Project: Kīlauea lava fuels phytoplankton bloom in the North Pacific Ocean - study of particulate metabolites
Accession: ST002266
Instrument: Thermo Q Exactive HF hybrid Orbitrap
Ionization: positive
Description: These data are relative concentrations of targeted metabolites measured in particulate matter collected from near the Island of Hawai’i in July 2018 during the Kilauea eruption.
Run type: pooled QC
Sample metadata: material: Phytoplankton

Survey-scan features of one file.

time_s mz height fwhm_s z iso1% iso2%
473 166.8988 7.5e4 5 - - -
473 290.2689 5.0e4 12 - - -
473 97.9692 3.4e4 8 - - -
473 436.2544 3.2e4 2 - - -
473 244.2271 7.8e4 19 - - -
473 141.0063 6.1e4 13 - - -
473 225.0546 5.3e4 2 - - -
473 334.8716 3.1e4 12 - - -
474 102.0882 1.9e5 10 - - -
474 262.2377 9.8e4 13 - - -
474 122.6180 8.8e4 7 - - -
474 110.0806 8.2e4 10 - - -
474 145.0734 7.9e4 9 - - -
474 139.1037 7.9e4 7 - - -
474 155.0912 4.7e4 7 - - -
474 147.0736 4.1e4 7 - - -
474 113.5177 4.0e4 17 - - -
474 274.0896 3.6e4 6 - - -
474 311.9046 3.1e4 31 - - -
474 171.0056 2.4e5 544 - - -
474 265.1039 1.1e5 4 - - -
474 214.2529 8.2e4 4 - - -
474 169.0089 7.9e4 352 - - -
474 213.9229 6.7e4 6 - - -
474 167.1258 5.6e4 9 - - -
475 100.0761 4.3e5 12 - - -
475 102.0917 9.0e4 15 - - -
475 195.1016 5.2e4 28 - - -
475 235.8687 3.5e4 85 - - -
475 137.0598 3.2e4 14 - - -
475 171.1379 3.5e4 6 - - -
476 272.1856 4.4e5 4 1 16 -
476 300.2169 1.7e5 4 1 22 -
476 195.1380 1.5e5 4 - - -
476 123.5506 8.6e4 25 - - -
476 208.5965 8.1e4 3 - - -
476 277.1412 5.3e4 3 - - -
476 140.9512 4.4e4 160 - - -
476 149.1326 4.0e4 2 - - -
476 199.0535 3.3e4 6 - - -
476 156.9942 3.1e4 115 - - -
477 348.2018 9.6e4 4 - - -
477 353.1569 7.5e4 3 - - -
477 370.2588 5.4e4 4 - - -
477 90.0087 4.5e4 12 - - -
477 123.1170 3.6e4 79 - - -
477 267.1589 5.1e4 2 - - -
477 317.2113 4.2e4 5 - - -
477 183.1353 3.5e4 6 - - -
478 198.1852 2.7e5 3 - - -
478 266.1726 2.6e5 3 - - -
478 289.2484 2.0e5 3 1 17 -
478 180.1746 1.6e5 4 - - -
478 181.1586 8.5e4 3 - - -
478 245.1747 6.5e4 2 - - -
478 209.1536 6.0e4 5 - - -
478 182.5991 4.9e4 2 - - -
478 208.1696 4.7e4 2 - - -
478 152.1434 3.7e4 2 - - -
478 124.1122 3.5e4 2 - - -
478 119.0857 3.4e4 16 - - -
478 163.1481 6.0e4 3 - - -
478 101.7685 4.0e4 8 - - -
478 174.9988 3.7e4 14 - - -
478 112.5199 3.7e4 25 - - -
478 227.1641 3.6e4 2 - - -
479 358.1746 1.6e5 3 - - -
479 359.1802 8.5e4 5 - - -
479 236.0856 8.0e4 3 - - -
479 99.0142 5.6e4 12 - - -
479 312.1691 5.0e4 2 - - -
479 102.3011 3.8e4 7 - - -
479 141.0221 3.6e4 27 - - -
479 249.9382 3.5e4 21 - - -
479 319.9367 3.3e4 41 - - -
480 101.9798 1.7e5 6 - - -
480 138.9315 6.5e4 5 - - -
480 166.8991 5.2e4 5 - - -
480 243.1592 3.9e4 2 - - -
480 231.1590 1.2e5 3 - - -
480 351.1591 1.1e5 2 - - -
480 91.0296 7.0e4 65 - - -
480 196.5966 5.4e4 2 - - -
480 214.2561 4.1e4 7 - - -
480 154.8887 4.0e4 5 - - -
480 167.1431 4.0e4 8 - - -
480 175.0027 3.3e4 25 - - -
481 102.0889 1.8e5 6 - - -
481 122.6193 8.8e4 6 - - -
481 139.1031 8.1e4 3 - - -
481 214.2527 7.1e4 3 - - -
481 167.1262 6.4e4 4 - - -
481 155.0914 4.9e4 5 - - -
481 147.0739 4.0e4 5 - - -
481 218.2115 3.4e4 7 - - -
481 122.6175 6.7e4 4 - - -
482 130.5334 3.6e5 63 - - -
482 125.0380 2.4e5 158 - - -
482 109.9595 8.1e4 6 - - -
482 160.9836 3.3e4 10 - - -
482 311.1364 5.3e4 4 - - -
482 211.9883 4.8e4 18 - - -
483 130.0080 3.0e5 4 - - -
483 111.0238 4.2e4 6 - - -
483 150.0267 4.0e4 41 - - -
484 109.0420 1.1e5 19 - - -
484 193.1020 4.7e4 3 - - -
484 389.1913 4.3e4 2 - - -
484 221.1535 3.2e4 5 - - -
485 180.9898 1.2e5 519 - - -
485 219.1872 8.9e4 3 - - -
485 344.2067 5.4e4 3 - - -
485 215.1641 4.8e4 2 - - -
485 103.0343 4.3e4 93 - - -
485 170.4692 3.1e4 6 - - -
485 165.0910 4.7e4 22 - - -
485 171.9595 4.1e4 20 - - -
486 430.2831 9.1e4 5 - - -
486 113.0170 7.5e4 59 - - -
486 226.9911 4.8e4 36 - - -
486 163.0753 3.2e4 37 - - -
486 100.0761 5.0e5 5 - - -
486 111.5222 9.6e4 29 - - -
486 249.1848 5.1e4 10 - - -
486 231.9706 3.2e4 25 - - -
486 102.3010 3.2e4 3 - - -
486 112.0760 3.1e4 17 - - -
487 331.1904 5.8e4 2 - - -
487 274.0895 4.6e4 7 - - -
487 195.0506 3.7e4 21 - - -
488 104.0306 6.3e5 267 - - -
488 179.1066 4.2e4 52 - - -
488 155.1066 3.7e4 20 - - -
488 236.0716 3.3e4 15 - - -
488 153.1274 3.2e4 19 - - -
489 267.1955 6.6e4 5 - - -
489 295.2268 1.8e5 6 - - -
489 90.0089 6.0e4 9 - - -
489 199.0535 4.8e4 26 - - -
489 530.3321 4.4e4 2 - - -
490 169.1223 3.1e4 6 - - -
490 224.9882 3.7e4 32 - - -
490 218.2114 3.4e4 15 - - -
490 111.0920 3.1e4 5 - - -
490 179.1260 3.1e4 8 - - -
491 114.0916 3.6e5 132 - - -
491 123.5505 8.8e4 17 - - -
491 223.0127 3.2e4 10 - - -
491 199.1693 8.1e4 4 - - -
492 331.2478 3.0e5 3 1 21 -
492 313.2372 1.1e5 6 - - -
492 102.0893 8.9e4 5 - - -
492 226.1275 4.6e4 5 - - -
492 189.0763 3.9e4 16 - - -
492 312.9429 3.8e4 14 - - -
492 315.0962 3.5e4 24 - - -
493 130.0080 2.9e5 9 - - -
493 101.9798 2.4e5 5 - - -
493 181.0900 1.3e5 19 - - -
493 213.9241 1.0e5 6 - - -
493 353.2298 8.5e4 5 - - -
493 151.1118 4.3e4 65 - - -
493 113.5176 4.2e4 7 - - -
493 145.0755 3.7e4 6 - - -
493 122.6199 3.5e4 4 - - -
493 296.2302 3.2e4 5 - - -
493 190.5406 3.1e4 15 - - -
493 102.0879 1.9e5 5 - - -
493 102.0915 9.6e4 12 - - -
493 101.9846 9.4e4 54 - - -
493 122.6179 9.2e4 5 - - -
493 145.0733 8.7e4 7 - - -
493 167.1259 5.6e4 9 - - -
493 155.0912 4.0e4 11 - - -
493 319.9366 3.4e4 23 - - -
493 249.9383 3.3e4 27 - - -
494 103.9558 2.4e5 68 - - -
494 92.0374 2.0e5 98 - - -
494 122.4760 1.1e5 5 - - -
494 109.9596 1.1e5 5 - - -
494 144.8903 1.0e5 5 - - -
494 138.9315 9.3e4 7 - - -
494 285.1373 9.0e4 19 - - -
494 166.8994 7.1e4 6 - - -
494 95.0496 2.9e5 7 - - -
494 283.1415 4.6e4 19 - - -
495 225.1961 3.3e5 20 - - -
495 223.1625 2.5e5 26 - - -
495 141.0064 6.0e4 29 - - -
495 293.2109 5.3e4 3 - - -
495 183.1353 5.3e4 21 - - -
495 228.2321 4.4e4 31 - - -
495 189.0646 3.9e4 20 - - -
495 159.0062 3.5e4 15 - - -
495 340.0898 3.3e4 17 - - -
496 277.1068 5.3e4 2 - - -
496 133.5300 4.7e4 20 - - -
496 183.1394 1.4e5 27 - - -
496 172.1151 5.3e4 20 - - -
496 325.1255 3.9e4 19 - - -
496 92.5228 3.7e4 29 - - -
497 132.0351 8.3e4 13 - - -
497 90.0088 3.6e4 3 - - -
497 100.0761 4.4e5 9 - - -
497 226.1994 5.3e4 19 - - -
497 124.9564 3.1e4 32 - - -
498 139.1043 6.6e4 3 - - -
498 101.7686 4.5e4 9 - - -
498 102.0552 3.4e4 22 - - -
498 154.1046 3.2e4 8 - - -
498 101.9806 1.3e5 3 - - -
498 111.0238 4.2e4 13 - - -
499 130.0080 2.6e5 5 - - -
499 116.0529 1.4e5 29 - - -
499 327.1800 4.1e4 3 - - -
499 224.1659 3.8e4 21 - - -
499 269.2110 3.5e4 10 - - -
499 213.0183 3.1e4 38 - - -
500 257.1585 3.7e4 2 - - -
500 211.0038 3.4e4 24 - - -
500 102.0916 8.3e4 7 - - -
500 184.1328 4.9e4 23 - - -
500 112.9670 4.2e4 75 - - -
500 115.0950 3.2e4 35 - - -
501 95.0495 2.3e5 2 - - -
501 116.1437 6.3e4 413 - - -
501 144.8917 4.0e4 8 - - -
501 210.0353 3.1e4 6 - - -
501 137.0597 3.1e4 15 - - -
502 102.0881 1.3e5 5 - - -
502 90.0088 4.3e4 4 - - -
502 304.6903 3.6e4 20 - - -
502 112.0507 3.3e4 17 - - -
502 101.9803 2.0e5 2 - - -
502 122.4758 1.0e5 4 - - -
502 144.8901 9.5e4 3 - - -
502 109.9601 8.2e4 4 - - -
502 99.0141 5.8e4 16 - - -
502 154.8884 4.8e4 2 - - -
502 211.9883 4.3e4 16 - - -
502 182.0402 3.6e4 229 - - -
504 168.5630 4.1e4 19 - - -
504 115.5574 4.1e4 18 - - -
504 392.1340 3.9e4 3 - - -
504 260.2583 3.6e4 6 - - -
504 211.0617 3.1e4 2 - - -
504 187.1264 3.1e4 2 - - -
505 125.0452 6.5e4 17 - - -
505 155.1066 3.5e4 85 - - -
505 310.8624 3.3e4 20 - - -
506 268.1543 4.7e4 11 - - -
506 293.2110 5.9e4 3 - - -
506 415.2323 5.6e4 3 - - -
506 450.2700 4.7e4 2 - - -
507 201.1305 3.1e4 7 - - -
507 123.5506 9.3e4 13 - - -
507 218.2114 3.2e4 24 - - -
508 228.1958 6.8e5 8 1 14 -
508 152.0357 1.0e5 32 - - -
508 211.1692 5.8e4 8 - - -
508 99.0141 5.5e4 5 - - -
508 273.2536 3.5e4 7 - - -
509 122.6186 9.8e4 3 - - -
509 110.0808 9.7e4 3 - - -
509 139.1042 8.2e4 3 - - -
509 214.2545 7.9e4 3 - - -
509 313.2372 7.8e4 3 - - -
509 193.1587 5.4e4 9 - - -
509 155.0914 4.5e4 10 - - -
509 291.9332 4.1e4 29 - - -
509 147.0742 4.0e4 4 - - -
509 163.0015 3.5e4 38 - - -
509 131.5336 5.3e5 124 - - -
509 101.9807 1.9e5 3 - - -
509 102.0910 1.5e5 5 - - -
509 122.4770 9.6e4 3 - - -
509 213.9270 7.8e4 2 - - -
509 138.9328 7.8e4 2 - - -
509 295.2268 7.3e4 2 - - -
509 132.0352 6.6e4 10 - - -
509 250.1777 5.4e4 6 - - -
509 127.9669 3.1e4 24 - - -
509 265.1799 9.6e4 4 - - -
509 331.2479 9.4e4 3 - - -
509 90.0089 4.9e4 3 - - -
509 334.8715 3.5e4 48 - - -
511 100.0761 4.6e5 20 - - -
511 111.0237 3.5e4 8 - - -
511 209.5729 3.3e4 7 - - -
511 282.8566 3.1e4 14 - - -
512 295.1904 4.9e4 3 - - -
512 113.5177 4.7e4 5 - - -
512 285.2061 3.7e4 6 - - -
512 267.1954 3.4e4 11 - - -
512 102.0882 1.8e5 6 - - -
512 145.0735 8.5e4 5 - - -
512 316.2484 5.4e4 3 - - -
512 281.1747 4.8e4 3 - - -
512 95.5460 4.7e4 25 - - -
512 109.9609 4.1e4 8 - - -
512 147.0734 3.5e4 4 - - -
513 172.1695 4.6e5 3 - - -
513 101.9797 2.4e5 2 - - -
513 269.2110 1.4e5 7 - - -
513 102.0911 1.2e5 4 - - -
513 122.4754 1.1e5 3 - - -
513 144.8897 1.0e5 3 - - -
513 109.9592 1.0e5 3 - - -
513 138.9311 9.3e4 3 - - -
513 126.0054 9.2e4 45 - - -
513 213.9238 9.0e4 3 - - -
513 166.8986 6.3e4 7 - - -
513 141.0064 4.8e4 30 - - -
513 154.8888 4.8e4 4 - - -
513 99.0140 4.8e4 4 - - -
513 146.8868 4.2e4 3 - - -
513 276.0147 8.2e4 7 - - -
513 90.0088 3.8e4 3 - - -
514 224.9882 4.2e4 38 - - -
514 115.0950 3.4e4 8 - - -
514 112.5200 3.2e4 14 - - -
515 240.1957 7.0e4 3 - - -
515 258.2063 6.2e4 3 - - -
515 235.1329 6.1e4 6 - - -
515 251.2005 4.3e4 6 - - -
516 146.0386 1.2e5 451 - - -
516 328.2119 6.6e4 3 - - -
516 215.0885 6.3e4 5 - - -
516 266.8843 6.3e4 17 - - -
516 328.1641 5.2e4 3 - - -
516 99.0139 5.2e4 4 - - -
516 284.0410 4.1e4 11 - - -
516 211.0038 3.6e4 16 - - -
517 304.6903 4.3e4 8 - - -
517 119.0856 3.1e4 6 - - -
517 356.2431 1.4e5 3 1 24 -
517 333.1671 1.3e5 3 - - -
517 103.0375 1.2e5 288 - - -
517 209.1172 1.0e5 3 - - -
517 102.0913 8.4e4 11 - - -
517 271.0027 6.8e4 8 - - -
517 255.1227 1.4e5 3 - - -
517 237.1121 9.5e4 3 - - -
517 317.1957 7.4e4 2 - - -
517 203.6043 6.5e4 3 - - -
517 293.1747 5.6e4 4 - - -
517 183.0911 5.2e4 2 - - -
517 227.1642 5.0e4 2 - - -
518 245.1747 1.3e5 3 - - -
518 365.1748 8.8e4 3 - - -
518 209.1537 3.2e4 14 - - -
518 98.9888 3.1e4 3 - - -
520 102.3010 3.4e4 7 - - -
520 213.9260 4.7e4 10 - - -
521 331.2479 2.7e5 3 1 17 -
521 103.0322 2.2e5 412 - - -
521 295.2268 1.3e5 4 1 33 -
521 353.2300 1.2e5 3 - - -
521 313.2374 9.1e4 4 - - -
521 269.1748 4.0e4 3 - - -
521 257.1745 4.2e4 2 - - -
521 200.0124 3.4e4 81 - - -
522 90.0088 4.3e4 3 - - -
522 181.1223 3.9e4 15 - - -
522 214.2522 5.8e4 6 - - -
523 343.2955 2.3e5 3 1 17 -
523 277.1797 1.1e5 4 - - -
523 122.6180 9.5e4 9 - - -
523 145.0732 8.4e4 3 - - -
523 110.0805 8.3e4 5 - - -
523 144.8898 7.5e4 5 - - -
523 139.1035 7.5e4 3 - - -
523 295.1903 6.3e4 4 - - -
523 167.1256 4.9e4 12 - - -
523 240.2322 4.4e4 3 - - -
523 147.0735 3.8e4 12 - - -
523 155.0911 3.5e4 13 - - -
523 122.4758 8.5e4 9 - - -
523 132.0352 7.7e4 17 - - -
523 138.9313 7.0e4 9 - - -
523 166.8991 5.5e4 26 - - -
523 219.6066 5.0e4 3 - - -
523 146.8861 3.2e4 7 - - -
524 103.5322 5.6e4 11 - - -
524 99.0141 5.1e4 9 - - -
524 90.0088 5.1e4 8 - - -
524 264.9644 3.8e4 103 - - -
524 171.9594 3.3e4 38 - - -
524 170.4693 3.1e4 4 - - -
525 211.9882 4.9e4 11 - - -
525 166.1591 4.6e4 2 - - -
525 212.1645 3.5e4 2 - - -
525 99.0445 3.2e4 5 - - -
526 387.1801 2.2e5 3 1 20 -
526 404.2067 1.5e5 3 1 33 -
526 432.2382 9.4e4 3 - - -
526 165.0707 5.7e4 30 - - -
526 117.0281 7.4e4 8 - - -
527 100.0761 4.7e5 16 - - -
527 95.0496 2.3e5 12 - - -
